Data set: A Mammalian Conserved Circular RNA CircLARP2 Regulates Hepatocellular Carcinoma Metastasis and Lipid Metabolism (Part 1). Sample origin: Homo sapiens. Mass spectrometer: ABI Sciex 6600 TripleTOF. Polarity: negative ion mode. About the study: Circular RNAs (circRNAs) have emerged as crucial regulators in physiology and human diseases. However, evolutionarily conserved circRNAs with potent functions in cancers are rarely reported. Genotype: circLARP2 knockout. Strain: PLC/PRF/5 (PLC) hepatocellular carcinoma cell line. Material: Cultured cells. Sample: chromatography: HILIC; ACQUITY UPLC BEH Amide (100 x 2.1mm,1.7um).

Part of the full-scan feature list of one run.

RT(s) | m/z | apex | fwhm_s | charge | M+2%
127 | 464.3164 | 9.8e5 | 9 | 1 | -
127 | 475.2462 | 3.7e5 | 13 | 1 | -
127 | 660.3133 | 1.3e5 | 10 | 1 | -
128 | 664.4221 | 3.3e5 | 10 | 1 | -
128 | 524.3033 | 2.9e5 | 11 | - | -
128 | 416.2853 | 1.7e5 | 11 | 1 | -
128 | 554.3265 | 1.7e5 | 11 | - | -
129 | 592.3640 | 1.9e5 | 14 | 1 | -
129 | 543.2337 | 1.2e5 | 14 | - | -
130 | 371.2387 | 3.2e5 | 10 | 1 | -
132 | 439.2264 | 1.0e5 | 7 | - | -
133 | 490.3321 | 3.3e5 | 10 | 1 | -
133 | 537.2161 | 1.3e5 | 15 | - | -
133 | 368.2818 | 1.2e5 | 11 | - | -
133 | 299.2028 | 9.9e4 | 4 | - | -
134 | 550.3534 | 9.2e5 | 10 | 1 | -
134 | 409.2747 | 6.9e5 | 12 | - | -
134 | 526.3536 | 6.7e5 | 9 | 1 | -
134 | 433.2738 | 5.6e5 | 10 | 1 | -
134 | 314.2266 | 3.8e5 | 9 | 1 | 38
134 | 324.2556 | 3.1e5 | 6 | - | -
134 | 618.3410 | 1.2e5 | 7 | - | -
135 | 415.2650 | 8.0e5 | 7 | 1 | -
135 | 572.2606 | 7.2e5 | 8 | 1 | -
135 | 566.2432 | 6.3e5 | 8 | 1 | -
135 | 265.1488 | 5.5e5 | 9 | 1 | -
135 | 655.4240 | 5.3e5 | 9 | 1 | 10
135 | 702.2190 | 3.0e5 | 8 | 1 | -
135 | 466.3325 | 2.9e5 | 10 | 1 | -
135 | 418.2975 | 2.7e5 | 8 | 1 | -
135 | 311.1697 | 1.7e5 | 10 | - | -
135 | 520.2371 | 1.6e5 | 8 | - | -
135 | 356.2820 | 1.5e5 | 15 | 1 | -
135 | 656.2141 | 1.4e5 | 7 | - | -
135 | 339.2011 | 1.3e5 | 10 | - | -
135 | 483.2529 | 1.3e5 | 7 | - | -
135 | 293.1771 | 1.2e5 | 11 | - | -
135 | 838.1923 | 1.2e5 | 5 | - | -
135 | 477.2615 | 1.1e5 | 9 | - | -
135 | 381.2774 | 9.8e4 | 8 | - | -
136 | 634.2315 | 5.4e5 | 8 | 1 | -
136 | 435.2898 | 5.2e5 | 12 | - | -
136 | 640.2485 | 4.0e5 | 8 | 1 | -
136 | 494.2438 | 2.8e5 | 8 | 1 | 22
136 | 770.2070 | 2.4e5 | 8 | 1 | -
136 | 708.2360 | 2.0e5 | 8 | 1 | -
136 | 588.2253 | 1.7e5 | 8 | - | -
136 | 691.4009 | 1.4e5 | 9 | - | -
136 | 776.2230 | 1.3e5 | 8 | - | -
136 | 690.4380 | 1.2e5 | 13 | 1 | -
136 | 650.1978 | 1.2e5 | 6 | - | -
136 | 895.5588 | 1.1e5 | 6 | - | -
136 | 701.4297 | 1.1e5 | 10 | 1 | -
136 | 786.1730 | 1.1e5 | 5 | - | -
136 | 562.2307 | 9.6e4 | 8 | - | -
137 | 410.2776 | 1.7e5 | 13 | - | -
139 | 552.3694 | 5.1e5 | 10 | 1 | -
139 | 492.3480 | 2.3e5 | 8 | 1 | -
140 | 537.3694 | 1.6e5 | 7 | 1 | -
140 | 466.2959 | 1.4e5 | 11 | - | -
141 | 312.2557 | 2.2e5 | 9 | 1 | -
141 | 580.3645 | 1.7e5 | 11 | 1 | -
142 | 530.2886 | 5.3e5 | 9 | 1 | -
142 | 598.2766 | 2.0e5 | 9 | 1 | -
142 | 592.2596 | 1.5e5 | 9 | - | -
142 | 660.2474 | 1.3e5 | 9 | 1 | -
142 | 666.2645 | 1.2e5 | 10 | - | -
142 | 566.8384 | 1.1e5 | 9 | - | -
142 | 538.3535 | 1.0e5 | 18 | - | -
143 | 694.4330 | 1.5e5 | 12 | 1 | -
143 | 441.2809 | 1.3e5 | 10 | 1 | -
148 | 426.2314 | 3.0e5 | 10 | 1 | -
149 | 421.2742 | 1.2e5 | 20 | - | -
149 | 488.2021 | 1.1e5 | 9 | 1 | -
150 | 280.2657 | 1.9e5 | 10 | - | -
151 | 349.2433 | 1.6e5 | 10 | 1 | -
152 | 338.2717 | 1.1e5 | 10 | - | -
154 | 451.2850 | 1.5e5 | 13 | - | -
154 | 344.2821 | 1.1e5 | 9 | 1 | -
155 | 736.4476 | 1.8e5 | 12 | - | -
156 | 521.2299 | 2.4e5 | 9 | 1 | -
157 | 453.2424 | 8.2e5 | 11 | 1 | 5
157 | 351.2668 | 6.4e5 | 11 | 1 | -
157 | 583.2009 | 2.2e5 | 10 | 1 | -
157 | 307.2767 | 1.7e5 | 9 | 1 | -
157 | 339.2665 | 1.5e5 | 10 | - | -
157 | 589.2181 | 1.4e5 | 11 | 1 | -
157 | 443.2133 | 1.3e5 | 10 | 1 | 39
158 | 328.2330 | 4.0e5 | 11 | 1 | -
158 | 735.4445 | 3.4e5 | 13 | - | -
158 | 515.2129 | 2.3e5 | 11 | 1 | -
158 | 651.1887 | 1.2e5 | 11 | - | -
158 | 458.1931 | 1.1e5 | 16 | - | -
159 | 396.2206 | 3.1e5 | 13 | 1 | -
159 | 384.2593 | 2.7e5 | 10 | - | -
160 | 339.2343 | 1.5e5 | 9 | - | -
160 | 521.3351 | 1.3e5 | 9 | 1 | -
160 | 766.3103 | 9.9e4 | 13 | - | -
162 | 508.3427 | 8.3e5 | 10 | 1 | -
162 | 704.3401 | 1.9e5 | 10 | 1 | -
162 | 388.3085 | 1.3e5 | 9 | - | -
162 | 772.3273 | 1.0e5 | 10 | - | -
163 | 636.3520 | 3.4e5 | 10 | 1 | -
163 | 447.3498 | 1.2e5 | 6 | - | -
163 | 558.3350 | 1.1e5 | 6 | - | -
164 | 450.3009 | 5.2e5 | 18 | 1 | -
164 | 370.2976 | 2.2e5 | 9 | 1 | -
165 | 411.2702 | 1.1e6 | 10 | 1 | 4
165 | 479.2581 | 3.7e5 | 9 | 1 | -
165 | 360.2689 | 1.6e5 | 7 | - | -
165 | 225.8977 | 1.4e5 | 17 | - | -
165 | 547.2458 | 1.2e5 | 7 | - | -
165 | 280.9393 | 9.8e4 | 19 | - | -
166 | 423.2800 | 4.7e5 | 11 | 1 | -
166 | 377.2835 | 1.8e5 | 10 | - | -
166 | 463.2907 | 1.7e5 | 11 | 1 | -
166 | 480.3476 | 1.4e5 | 10 | 1 | -
166 | 463.2098 | 1.4e5 | 6 | - | -
166 | 669.3973 | 1.1e5 | 7 | 1 | -
166 | 300.2556 | 1.1e5 | 5 | - | -
166 | 422.2361 | 1.0e5 | 18 | - | -
167 | 594.3800 | 8.2e5 | 11 | 1 | 7
167 | 327.2343 | 7.0e5 | 9 | 1 | -
167 | 395.2217 | 3.4e5 | 9 | - | -
167 | 457.1928 | 2.4e5 | 10 | - | -
167 | 534.3585 | 2.2e5 | 9 | 1 | -
167 | 525.1803 | 1.6e5 | 6 | - | -
167 | 356.2822 | 1.5e5 | 6 | - | -
167 | 593.1684 | 1.4e5 | 7 | - | -
167 | 523.3506 | 1.4e5 | 8 | - | -
167 | 290.2267 | 1.0e5 | 5 | - | -
168 | 354.2487 | 1.5e5 | 16 | - | -
169 | 661.1559 | 1.1e5 | 9 | 1 | -
172 | 684.2750 | 2.2e5 | 11 | 1 | -
172 | 538.2699 | 1.5e5 | 6 | - | -
172 | 464.1655 | 1.1e5 | 6 | - | -
173 | 548.2992 | 9.8e5 | 11 | 1 | -
173 | 616.2872 | 3.6e5 | 11 | 1 | -
173 | 610.2700 | 2.3e5 | 12 | - | -
173 | 283.2652 | 1.9e5 | 24 | - | -
173 | 746.2452 | 1.3e5 | 12 | - | -
173 | 632.2527 | 1.1e5 | 8 | - | -
173 | 814.2324 | 1.0e5 | 8 | - | -
174 | 227.2020 | 9.9e5 | 5 | 1 | -
174 | 295.1900 | 4.7e5 | 6 | 1 | -
174 | 425.1484 | 2.6e5 | 5 | - | -
174 | 678.2576 | 2.1e5 | 10 | 1 | -
174 | 363.1781 | 2.0e5 | 5 | - | -
174 | 493.1364 | 1.9e5 | 6 | - | -
174 | 561.1233 | 1.7e5 | 6 | - | -
174 | 311.2028 | 1.6e5 | 13 | - | -
174 | 583.2584 | 1.4e5 | 4 | - | -
174 | 487.1195 | 1.3e5 | 5 | - | -
174 | 431.1654 | 1.2e5 | 4 | - | -
174 | 260.9171 | 1.1e5 | 14 | - | -
174 | 623.0949 | 1.1e5 | 5 | - | -
174 | 629.1117 | 1.1e5 | 8 | - | -
174 | 336.9431 | 1.0e5 | 15 | - | -
174 | 499.1534 | 1.0e5 | 4 | - | -
174 | 433.8736 | 9.7e4 | 10 | - | -
174 | 375.1861 | 9.6e4 | 7 | - | -
175 | 265.1488 | 9.5e5 | 13 | 1 | -
175 | 316.2423 | 7.1e5 | 9 | 1 | 35
175 | 357.1610 | 5.1e5 | 5 | - | -
175 | 230.9563 | 4.5e5 | 12 | - | -
175 | 644.8535 | 3.2e5 | 13 | - | -
175 | 325.1855 | 3.1e5 | 10 | 1 | -
175 | 362.9425 | 2.6e5 | 15 | - | -
175 | 332.9232 | 2.2e5 | 12 | - | -
175 | 303.9146 | 1.4e5 | 7 | - | -
175 | 221.1551 | 1.4e5 | 10 | - | -
175 | 441.3137 | 1.4e5 | 8 | - | -
175 | 365.8856 | 1.4e5 | 9 | - | -
175 | 239.9036 | 1.4e5 | 8 | - | -
175 | 233.9312 | 1.3e5 | 7 | - | -
175 | 425.2921 | 1.2e5 | 8 | - | -
175 | 468.8985 | 1.2e5 | 12 | - | -
175 | 384.8864 | 1.2e5 | 11 | - | -
175 | 343.9961 | 1.2e5 | 10 | - | -
175 | 398.9134 | 1.1e5 | 24 | - | -
175 | 268.9552 | 1.1e5 | 14 | - | -
175 | 299.9201 | 1.1e5 | 7 | - | -
175 | 560.8880 | 1.1e5 | 16 | - | -
175 | 549.3667 | 1.0e5 | 5 | - | -
175 | 458.8638 | 1.0e5 | 10 | - | -
176 | 440.8903 | 1.0e6 | 14 | 1 | -
176 | 506.3270 | 8.8e5 | 9 | 1 | -
176 | 256.9558 | 6.3e5 | 8 | - | -
176 | 452.9246 | 4.4e5 | 24 | - | -
176 | 326.9050 | 4.1e5 | 13 | - | -
176 | 280.2655 | 3.6e5 | 7 | - | -
176 | 258.9169 | 3.5e5 | 10 | - | -
176 | 293.1768 | 3.1e5 | 13 | 1 | -
176 | 388.8753 | 2.5e5 | 10 | - | -
176 | 339.2012 | 2.5e5 | 9 | 1 | -
176 | 249.9789 | 2.2e5 | 8 | - | -
176 | 231.9321 | 1.9e5 | 27 | - | -
176 | 638.8367 | 1.8e5 | 15 | - | -
176 | 371.9022 | 1.6e5 | 10 | - | -
176 | 308.9080 | 1.3e5 | 14 | - | -
